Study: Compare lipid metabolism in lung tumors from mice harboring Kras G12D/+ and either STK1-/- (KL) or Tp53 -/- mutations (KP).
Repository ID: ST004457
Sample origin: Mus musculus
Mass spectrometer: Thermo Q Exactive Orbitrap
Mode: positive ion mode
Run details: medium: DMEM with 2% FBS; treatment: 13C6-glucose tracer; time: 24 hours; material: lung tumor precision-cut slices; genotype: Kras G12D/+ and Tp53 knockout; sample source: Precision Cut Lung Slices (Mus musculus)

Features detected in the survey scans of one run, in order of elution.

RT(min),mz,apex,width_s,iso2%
13.09,830.685,1.1e6,12,-
13.09,976.746,8.7e5,16,-
13.09,707.568,8.0e5,5,-
13.10,823.605,3.3e6,7,-
13.10,782.651,2.9e6,6,-
13.10,812.544,2.8e6,27,-
13.10,642.506,2.1e6,5,-
13.10,1021.806,1.1e6,11,-
13.11,620.524,8.5e6,5,7
13.11,599.504,6.1e6,6,13
13.11,640.603,3.9e6,16,-
13.11,836.543,1.3e6,28,-
13.11,792.590,8.7e5,13,-
13.12,538.491,1.1e6,4,-
13.13,822.601,5.8e6,7,-
13.13,808.740,3.7e6,15,-
13.13,639.496,2.4e6,6,-
13.13,763.594,2.2e6,9,-
13.13,812.752,1.9e6,14,-
13.13,927.733,1.5e6,18,-
13.13,572.525,1.0e6,6,-
13.13,820.739,8.6e5,21,-
13.13,954.849,1.8e6,19,-
13.13,540.498,1.2e6,8,-
13.13,623.585,1.1e6,5,108
13.13,810.637,9.3e5,15,-
13.13,781.632,8.9e5,8,-
13.14,790.560,8.5e6,73,-
13.14,928.735,8.2e6,16,19
13.14,615.496,6.1e6,5,-
13.14,867.658,5.6e6,9,42
13.14,593.514,4.8e6,6,-
13.14,618.506,3.7e6,4,-
13.14,596.524,3.0e6,6,-
13.14,857.711,2.2e6,5,-
13.14,537.488,2.0e6,6,-
13.14,666.580,1.8e6,6,-
13.14,945.712,1.5e6,17,-
13.14,667.530,1.4e6,5,-
13.14,785.580,1.2e6,28,-
13.14,912.803,1.1e6,13,-
13.14,709.585,9.9e5,6,-
13.14,631.470,9.6e5,4,-
13.14,866.714,9.0e5,20,-
13.14,617.564,9.0e5,3,-
13.14,649.519,8.7e5,5,-
13.14,1000.814,8.2e5,7,-
13.15,706.576,2.1e6,5,-
13.15,978.751,1.4e6,13,-
13.15,1020.801,1.4e6,18,-
13.15,621.577,1.2e6,6,-
13.15,619.571,1.1e6,4,-
13.16,925.726,6.8e6,15,-
13.16,844.662,4.5e6,9,42
13.16,876.778,2.1e6,8,-
13.16,875.711,1.1e6,16,-
13.16,670.540,9.3e5,5,-
13.17,926.818,2.7e6,18,-
13.17,944.710,2.4e6,18,-
13.17,878.720,1.9e6,13,-
13.17,799.605,1.3e6,9,-
13.17,619.509,1.2e6,5,-
13.18,803.636,6.0e6,8,-
13.18,752.635,5.1e6,7,-
13.18,805.643,3.7e6,8,-
13.18,941.699,2.0e6,18,-
13.18,807.649,1.1e6,10,-
13.18,810.746,8.4e5,15,-
13.18,786.638,8.0e5,8,-
13.19,819.705,2.9e6,7,-
13.19,802.680,1.7e6,12,-
13.19,765.679,1.1e6,10,-
13.19,975.741,1.0e6,17,-
13.19,1177.831,9.1e5,3,-
13.20,927.822,2.5e6,14,-
13.20,753.638,2.3e6,6,29
13.20,804.640,2.0e6,8,-
13.20,806.646,1.8e6,9,-
13.20,723.685,1.5e6,19,-
13.20,955.853,1.4e6,25,-
13.20,1543.253,9.9e5,6,-
13.21,914.665,2.2e6,6,32
13.21,917.675,1.5e6,6,35
13.21,589.556,1.3e6,6,-
13.21,1460.144,1.1e6,4,65
13.21,965.802,1.1e6,16,-
13.22,826.659,4.0e6,9,-
13.22,646.540,3.2e6,5,-
13.22,620.598,2.4e6,5,-
13.22,806.605,1.5e6,9,-
13.22,665.512,1.4e6,5,-
13.22,668.522,9.9e5,7,-
13.23,698.630,1.0e6,5,-
13.23,953.790,9.8e5,13,-
13.24,783.601,4.2e6,6,29
13.24,643.530,3.7e6,6,16
13.24,802.573,1.1e6,6,-
13.24,960.736,1.1e6,6,-
13.25,664.624,5.1e6,5,16
13.25,927.798,2.8e6,18,-
13.25,699.256,2.4e6,5,23
13.25,625.519,2.2e6,6,-
13.25,628.529,1.7e6,5,-
13.25,711.576,1.3e6,7,-
13.25,837.547,8.9e5,24,-
13.25,910.822,8.4e5,30,-
13.26,827.663,6.4e6,9,40
13.26,772.676,3.9e6,6,-
13.26,882.791,3.4e6,27,-
13.26,698.255,3.1e6,5,-
13.26,775.668,2.7e6,5,-
13.26,722.681,2.2e6,24,-
13.26,1136.804,1.8e6,4,-
13.26,764.676,1.6e6,11,-
13.26,713.582,1.5e6,10,-
13.26,626.572,1.1e6,7,-
13.26,767.659,1.1e6,6,-
13.26,666.546,1.0e6,4,-
13.26,621.601,8.5e5,5,-
13.26,876.713,8.1e5,10,-
13.27,603.572,8.3e6,6,10
13.27,692.625,3.9e6,17,-
13.27,794.698,3.5e6,7,-
13.27,837.765,1.7e6,13,-
13.27,999.812,1.5e6,21,-
13.27,1279.353,1.4e6,10,-
13.27,632.598,1.0e6,7,-
13.27,622.614,1.0e6,3,-
13.27,605.606,8.4e5,5,-
13.27,1276.355,1.6e6,6,-
13.27,604.602,1.2e6,6,-
13.27,646.561,1.1e6,17,-
13.27,902.759,8.9e5,9,-
13.28,890.663,7.3e6,6,28
13.28,848.615,3.5e6,7,25
13.28,735.600,3.3e6,6,28
13.28,598.541,1.3e6,7,-
13.29,604.529,7.6e6,6,-
13.29,619.530,7.3e6,6,-
13.29,804.591,7.3e6,6,-
13.29,893.674,5.5e6,6,35
13.29,641.511,4.1e6,5,-
13.29,777.648,3.9e6,6,-
13.29,710.572,2.3e6,13,-
13.29,766.655,2.2e6,6,-
13.29,1278.353,2.1e6,6,-
13.29,718.610,2.1e6,7,-
13.29,622.540,1.8e6,11,-
13.29,745.622,1.2e6,6,-
13.29,563.503,1.1e6,7,-
13.29,644.521,9.8e5,7,-
13.29,614.587,9.2e5,5,-
13.29,903.762,9.0e5,7,-
13.29,566.514,8.2e5,5,-
13.30,897.686,1.1e6,6,-
13.30,695.574,1.0e6,14,-
13.30,1280.351,1.0e6,11,-
13.31,799.711,2.9e6,5,-
13.31,846.637,1.2e6,5,-
13.31,669.545,8.9e5,7,-
13.32,782.608,7.3e6,7,-
13.32,785.618,5.4e6,5,-
13.32,686.572,4.5e6,10,-
13.32,850.669,3.9e6,7,-
13.32,801.715,3.4e6,5,100
13.32,795.697,2.2e6,6,100
13.33,810.683,8.4e6,7,14
13.33,689.582,2.6e6,8,-
13.33,1574.331,2.2e6,4,73
13.33,805.730,1.9e6,6,60
13.34,648.629,1.4e6,6,-
13.34,771.638,7.3e6,7,13
13.34,798.691,6.0e6,6,19
13.34,630.618,1.9e6,8,-
13.35,1600.347,8.8e6,5,58
13.35,792.671,1.2e6,7,-
13.35,873.689,1.1e6,15,-
13.35,828.647,1.0e6,15,-
13.36,748.587,2.0e6,5,-
13.37,830.606,7.9e5,6,-
13.38,594.582,7.6e6,7,20
13.38,829.736,2.5e6,13,-
13.38,851.641,2.3e6,8,-
13.38,1649.347,9.8e5,3,-
13.39,1603.308,1.1e6,6,-
13.39,1635.420,1.0e6,3,-
13.39,749.590,9.8e5,6,-
13.40,837.672,4.0e6,12,-
13.40,825.724,3.9e6,9,89
13.40,823.717,3.0e6,9,-
13.40,1594.272,9.4e5,8,58
13.40,756.590,3.3e6,13,-
13.40,831.744,1.7e6,14,-
13.40,792.567,1.2e6,64,-
13.40,673.592,1.0e6,16,-
13.41,824.615,4.0e6,7,-
13.41,1604.311,1.0e6,6,82
13.41,825.749,8.7e5,8,-
13.42,848.651,2.4e6,9,-
13.42,839.681,8.0e5,8,-
